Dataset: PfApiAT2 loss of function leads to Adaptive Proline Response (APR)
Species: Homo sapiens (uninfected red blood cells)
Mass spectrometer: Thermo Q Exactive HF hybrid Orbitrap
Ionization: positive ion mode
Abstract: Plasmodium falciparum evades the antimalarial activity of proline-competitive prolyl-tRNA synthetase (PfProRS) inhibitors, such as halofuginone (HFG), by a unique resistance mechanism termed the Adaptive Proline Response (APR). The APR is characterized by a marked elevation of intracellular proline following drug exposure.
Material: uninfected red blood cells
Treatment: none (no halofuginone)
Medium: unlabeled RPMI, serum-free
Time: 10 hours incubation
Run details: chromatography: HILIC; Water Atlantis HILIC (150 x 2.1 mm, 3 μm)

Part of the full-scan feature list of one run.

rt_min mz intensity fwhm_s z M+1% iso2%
15.18 187.218 2.7e5 3 - - -
15.18 797.264 2.2e5 1 - - -
15.19 186.213 5.5e5 13 - - -
15.21 186.233 2.6e5 31 - - -
15.22 797.106 3.3e5 2 - - -
15.24 118.086 1.3e6 3 - - -
15.25 216.096 2.6e5 25 - - -
15.25 798.104 2.6e5 1 - - -
15.25 187.218 2.8e5 3 - - -
15.25 796.947 2.1e5 2 1 34 -
15.25 721.191 2.1e5 3 - - -
15.27 125.986 8.8e5 8 - - -
15.28 186.214 5.2e5 3 - - -
15.28 797.000 3.1e5 2 - - -
15.28 797.105 2.1e5 3 - - -
15.29 757.250 2.2e5 3 1 62 -
15.31 118.065 6.9e5 35 - - -
15.31 187.218 2.6e5 3 - - -
15.33 141.958 1.4e6 12 - - -
15.35 797.051 2.4e5 2 - - -
15.38 118.086 1.2e6 8 - - -
15.38 125.986 1.0e6 3 - - -
15.38 72.081 2.0e5 2 - - -
15.39 186.214 5.1e5 2 - - -
15.39 187.218 3.1e5 7 - - -
15.39 144.982 6.7e5 45 - - -
15.40 129.139 3.8e5 40 - - -
15.40 124.087 3.1e5 24 - - -
15.42 118.086 1.3e6 6 - - -
15.43 186.213 5.6e5 11 - - -
15.43 796.948 2.5e5 2 - - -
15.45 187.218 2.7e5 3 - - -
15.46 721.192 2.2e5 1 - - -
15.48 216.096 2.4e5 16 - - -
15.49 125.986 1.0e6 2 - - -
15.49 187.218 2.7e5 1 - - -
15.49 757.399 2.6e5 1 - - -
15.49 721.237 2.2e5 3 - - -
15.51 187.218 2.4e5 2 - - -
15.55 182.985 1.8e6 88 - - -
15.55 144.982 7.9e5 10 - - -
15.55 158.154 5.4e5 30 - - -
15.55 124.087 3.8e5 3 - - -
15.55 187.218 3.1e5 3 - - -
15.57 757.299 2.3e5 7 - - -
15.58 797.209 2.2e5 2 - - -
15.60 757.500 2.0e5 2 - - -
15.61 187.218 2.5e5 3 - - -
15.65 163.133 1.7e6 32 - - -
15.68 186.213 5.7e5 7 - - -
15.68 186.214 5.2e5 3 - - -
15.68 187.218 2.9e5 9 - - -
15.68 757.200 2.0e5 2 - - -
15.69 124.087 3.1e5 2 - - -
15.72 124.087 2.5e5 2 - - -
15.76 124.087 3.2e5 1 - - -
15.77 186.213 6.2e5 10 - - -
15.77 84.960 4.1e5 10 - - -
15.78 118.086 1.4e6 15 - - -
15.79 131.163 5.8e5 1 - - -
15.79 721.431 2.1e5 3 - - -
15.80 118.087 1.1e6 2 - - -
15.81 797.161 1.9e5 1 - - -
15.82 187.218 3.0e5 9 - - -
15.86 757.397 2.6e5 1 - - -
15.87 124.087 3.3e5 13 - - -
15.88 721.192 2.1e5 4 - - -
15.88 125.986 1.0e6 11 - - -
15.89 721.144 2.5e5 2 - - -
15.90 757.198 2.2e5 3 - - -
15.93 186.214 5.5e5 4 - - -
15.93 757.301 1.9e5 2 - - -
15.94 797.157 2.2e5 3 - - -
15.96 186.235 2.1e5 8 - - -
15.98 118.086 1.4e6 4 - - -
15.99 141.958 1.6e6 11 - - -
